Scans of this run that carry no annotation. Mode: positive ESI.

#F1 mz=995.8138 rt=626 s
59.063 5
801.799 3
853.719 6
853.747 3
918.678 4
930.741 7
930.791 5
951.679 4
978.689 4
995.807 100

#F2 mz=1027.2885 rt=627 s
195.036 100
196.038 11
281.054 7
355.070 13
371.100 16
651.535 9
679.560 11
727.544 7
1009.818 10
1027.291 35

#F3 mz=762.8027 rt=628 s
184.074 14
297.278 4
339.329 5
353.345 6
621.488 4
727.755 4
727.785 7
745.753 8
745.781 39
762.807 100

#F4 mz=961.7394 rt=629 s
264.267 3
632.631 10
633.634 20
879.737 100
961.750 82

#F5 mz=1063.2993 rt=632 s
281.049 23
355.069 45
371.105 52
429.091 28
445.126 17
868.718 11
868.755 15
868.827 11
1028.021 14
1063.296 100

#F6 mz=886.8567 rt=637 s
262.254 22
264.266 4
518.492 8
602.588 15
604.592 4
630.615 100
632.619 5
868.860 6
869.882 6
869.924 3

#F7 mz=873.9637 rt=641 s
184.078 50
574.528 100
575.519 50
576.519 44
600.514 38
688.651 55
791.754 94
815.779 45
825.807 45
825.841 45

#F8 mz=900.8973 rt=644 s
313.269 7
579.529 44
599.501 21
601.516 100
603.533 63
627.501 5
627.540 11
818.609 11
883.773 30
900.911 15

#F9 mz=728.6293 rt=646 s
147.115 3
175.150 3
189.163 4
229.191 4
287.275 8
301.284 17
313.289 4
383.365 100
711.607 14
728.633 42

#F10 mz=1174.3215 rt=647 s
281.053 11
341.017 11
355.067 22
371.098 20
415.042 4
429.092 19
445.115 19
503.106 7
519.147 7
1174.327 100

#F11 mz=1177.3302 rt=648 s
341.016 6
355.069 21
357.069 7
371.102 14
373.098 10
429.089 6
430.087 7
445.122 11
446.125 7
1177.327 100

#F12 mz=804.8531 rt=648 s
209.195 3
227.202 5
239.279 3
255.231 5
689.636 7
745.467 7
769.833 7
787.724 4
787.824 41
804.849 100

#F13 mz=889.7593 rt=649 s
556.349 1
590.544 1
602.512 1
606.577 5
672.585 1
829.575 3
884.754 24
884.789 12
889.759 100

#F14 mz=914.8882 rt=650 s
262.252 15
264.267 4
546.527 8
612.607 11
614.624 5
630.617 100
632.631 37
832.792 4
855.795 3
897.885 4

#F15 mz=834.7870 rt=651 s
184.073 8
535.506 12
537.519 48
561.524 100
563.517 8
563.540 34
575.498 20
589.544 10
817.786 11
834.784 70

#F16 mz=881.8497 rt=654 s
552.493 12
578.523 46
579.524 100
580.532 100
581.538 86
582.542 47
582.572 14
606.551 44
607.556 83
608.559 77

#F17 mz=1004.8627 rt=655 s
579.536 2
659.571 4
659.605 19
661.629 8
683.600 4
703.602 6
810.581 4
810.607 9
969.966 4
1004.855 100

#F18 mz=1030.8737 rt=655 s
685.603 12
685.627 6
872.775 58
887.752 5
953.577 10
965.604 4
970.755 9
1014.016 4
1014.070 8
1030.882 100

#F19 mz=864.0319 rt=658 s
536.498 5
563.533 44
564.538 76
577.514 12
578.524 10
589.553 34
590.557 100
604.529 7
846.792 24
846.900 6

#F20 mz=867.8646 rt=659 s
579.531 68
580.535 100

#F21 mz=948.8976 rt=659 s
59.068 3
100.112 6
565.541 3
603.523 3
744.743 6
855.816 3
913.842 23
913.919 3
931.909 3
948.888 100

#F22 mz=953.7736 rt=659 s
601.513 2
871.767 100
953.767 45

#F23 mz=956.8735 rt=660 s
599.504 38
627.529 19
629.551 16
633.578 21
655.562 38
657.580 26
659.593 68
683.598 20
871.768 100
939.835 53

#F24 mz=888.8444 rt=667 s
565.548 48
589.553 44
591.569 48
593.582 34
601.510 26
615.569 81
617.579 23
856.828 100
871.840 82
871.900 37

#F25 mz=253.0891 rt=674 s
59.063 39
88.938 4
114.952 3
116.968 77
134.978 5
152.989 3
195.036 100
253.088 14

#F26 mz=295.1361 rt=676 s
116.969 52
134.978 6
152.988 3
195.036 93
237.083 100
295.139 3

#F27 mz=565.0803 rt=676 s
116.969 3
161.030 3
195.037 25
268.952 4
294.998 3
310.996 7
329.011 15
371.054 100
565.083 15

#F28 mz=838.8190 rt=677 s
537.519 14
551.501 11
565.551 100
579.531 6
593.586 10
653.546 3
756.544 7
773.535 3
821.779 9
838.816 48

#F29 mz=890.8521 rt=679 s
565.552 11
575.506 12
589.551 31
591.564 29
593.584 93
603.534 15
617.583 48
619.600 8
873.837 8
890.847 100

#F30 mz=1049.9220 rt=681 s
760.481 2
854.828 6
854.853 15
855.714 4
855.852 100
867.813 2
931.874 2
967.848 14
967.897 5
989.659 2

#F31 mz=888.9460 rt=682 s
155.179 4
589.525 4
806.563 6
853.892 5
856.808 4
856.832 6
871.799 4
871.839 4
871.906 37
888.943 100

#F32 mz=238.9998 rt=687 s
105.035 44
116.972 100
196.040 34
197.034 68

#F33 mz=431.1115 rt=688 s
116.968 16
134.979 5
195.035 71
237.082 100
396.924 2
431.108 12

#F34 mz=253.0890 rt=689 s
59.063 37
88.938 4
114.952 5
116.968 79
134.977 6
152.988 4
195.036 100
253.088 10

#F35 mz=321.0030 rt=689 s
80.950 2
238.998 100
240.917 4
242.971 6
260.975 5
262.971 4
262.981 12
321.002 25

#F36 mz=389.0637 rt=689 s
116.968 32
134.979 4
152.989 2
195.035 100
371.054 20
389.063 7

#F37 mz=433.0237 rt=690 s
104.991 6
186.995 19
196.039 4
217.014 9
238.999 100
239.108 5
263.059 5
269.000 37
290.948 5
351.004 6

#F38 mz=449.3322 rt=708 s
59.063 100
173.077 18
195.035 65
196.036 22
197.040 23
239.001 58
253.087 22
284.980 24
361.038 29
388.946 40

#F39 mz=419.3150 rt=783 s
149.024 88
195.035 40
254.981 24
268.999 25
275.159 23
314.984 59
332.985 26
358.946 18
358.967 19
419.311 100

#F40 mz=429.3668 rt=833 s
116.968 10
193.056 10
195.036 49
235.066 13
264.954 13
329.010 16
346.957 9
371.053 100
383.329 15
429.368 23

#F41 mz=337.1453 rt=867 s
59.063 29
128.954 12
143.118 15
186.996 8
201.045 28
216.954 11
254.982 19
269.001 12
279.092 100
337.147 37

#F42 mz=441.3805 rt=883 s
59.063 36
128.953 40
217.019 22
259.063 18
298.952 63
337.005 25
362.996 19
380.954 100
381.007 39
383.307 35

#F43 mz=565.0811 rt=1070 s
116.968 3
195.036 25
268.949 3
310.996 6
329.007 15
353.043 3
371.054 100
565.082 8

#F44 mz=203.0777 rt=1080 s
82.999 64
101.009 100
111.004 7
119.019 26
143.018 20
143.055 46
161.029 6
161.065 35
161.966 5
203.077 13

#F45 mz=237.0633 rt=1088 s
88.938 6
98.976 19
114.952 5
116.968 100
134.979 9
152.989 3
158.997 9
159.032 5
177.007 2
195.036 82

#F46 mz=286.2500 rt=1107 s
59.063 100
226.001 3
233.152 4
233.192 5
251.168 4
251.200 20
269.175 4
269.210 24
269.249 6
286.248 31

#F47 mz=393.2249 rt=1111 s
98.974 10
149.023 100
195.035 32
216.948 36
272.949 29
310.970 17
332.935 49
333.043 10
374.933 42
376.258 90

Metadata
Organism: Mus musculus
Health: diabetic
Material: Kidney
Method: positive ion mode
Genotype: db/db diabetic
Data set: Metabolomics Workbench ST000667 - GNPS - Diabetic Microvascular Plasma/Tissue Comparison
